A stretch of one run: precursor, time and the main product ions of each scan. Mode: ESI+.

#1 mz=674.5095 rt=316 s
mass/charge | relative abundance
----- | -----
113.0641 | 20
115.0773 | 17
115.9592 | 31
117.0901 | 52
175.1305 | 34
231.0076 | 18
263.0113 | 19
316.0869 | 20
415.2913 | 21
428.0640 | 19
456.9818 | 20
574.0535 | 19
671.1641 | 20
674.5096 | 100

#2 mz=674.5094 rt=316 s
mass/charge | relative abundance
----- | -----
117.0973 | 16
175.1291 | 15
383.3854 | 13
396.7923 | 12
470.8011 | 13
480.1877 | 14
505.3154 | 13
531.8437 | 13
575.5737 | 13
590.9645 | 11
597.7059 | 14
608.1331 | 13
657.4578 | 25
674.5090 | 100

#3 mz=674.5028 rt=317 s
mass/charge | relative abundance
----- | -----
117.0868 | 24
133.0811 | 14
233.1784 | 16
262.8899 | 15
337.9784 | 15
417.3231 | 18
467.6723 | 21
469.9035 | 16
489.3119 | 15
551.4637 | 22
581.4235 | 23
657.4813 | 41
658.5036 | 23
674.5107 | 100

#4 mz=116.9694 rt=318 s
mass/charge | relative abundance
----- | -----
74.9221 | 25
74.9372 | 100
76.9257 | 37
90.9541 | 46
92.9498 | 39
93.9573 | 32
94.9465 | 33
102.9440 | 22
110.9591 | 37
116.9705 | 39

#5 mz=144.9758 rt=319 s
mass/charge | relative abundance
----- | -----
121.9659 | 100
131.9596 | 10

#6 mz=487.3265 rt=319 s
mass/charge | relative abundance
----- | -----
227.2051 | 7
263.0383 | 7
298.8592 | 8
310.2450 | 7
384.0964 | 8
385.4634 | 8
413.2365 | 8
419.1779 | 8
421.7637 | 9
448.4665 | 10
448.8824 | 8
451.7797 | 12
481.2178 | 7
487.3257 | 100

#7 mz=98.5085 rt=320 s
mass/charge | relative abundance
----- | -----
86.0055 | 5
87.0045 | 100
90.9463 | 4
92.9482 | 5
96.0098 | 78
97.0080 | 7

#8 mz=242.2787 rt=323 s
mass/charge | relative abundance
----- | -----
89.9649 | 73
107.9476 | 67
144.9948 | 87
155.9534 | 83
173.1446 | 73
175.0247 | 67
176.9618 | 63
191.0257 | 63
199.9855 | 77
201.0235 | 87
217.9575 | 80
218.9734 | 87
223.1738 | 63
223.2092 | 100

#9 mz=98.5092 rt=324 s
mass/charge | relative abundance
----- | -----
87.0047 | 100
96.0085 | 47
96.1108 | 5

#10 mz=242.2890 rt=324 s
mass/charge | relative abundance
----- | -----
86.1054 | 71
113.9633 | 74
127.9627 | 53
132.9704 | 79
135.9699 | 63
137.9605 | 66
149.9848 | 53
175.1459 | 76
176.9788 | 61
183.1711 | 66
187.9836 | 89
201.1766 | 68
201.9543 | 100
213.2587 | 55

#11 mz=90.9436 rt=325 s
mass/charge | relative abundance
----- | -----
79.0007 | 15
87.0028 | 31
88.0044 | 100
88.9365 | 8
90.9420 | 15

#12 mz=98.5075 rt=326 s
mass/charge | relative abundance
----- | -----
74.9385 | 5
86.0063 | 13
87.0038 | 100
87.0338 | 6
87.0872 | 9
90.9279 | 4
90.9476 | 10
96.0083 | 95
96.9334 | 8

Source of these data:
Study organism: Homo sapiens
Mass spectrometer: maXis
Study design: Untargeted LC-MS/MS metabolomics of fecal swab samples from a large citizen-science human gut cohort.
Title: AmericanGut3K dataset
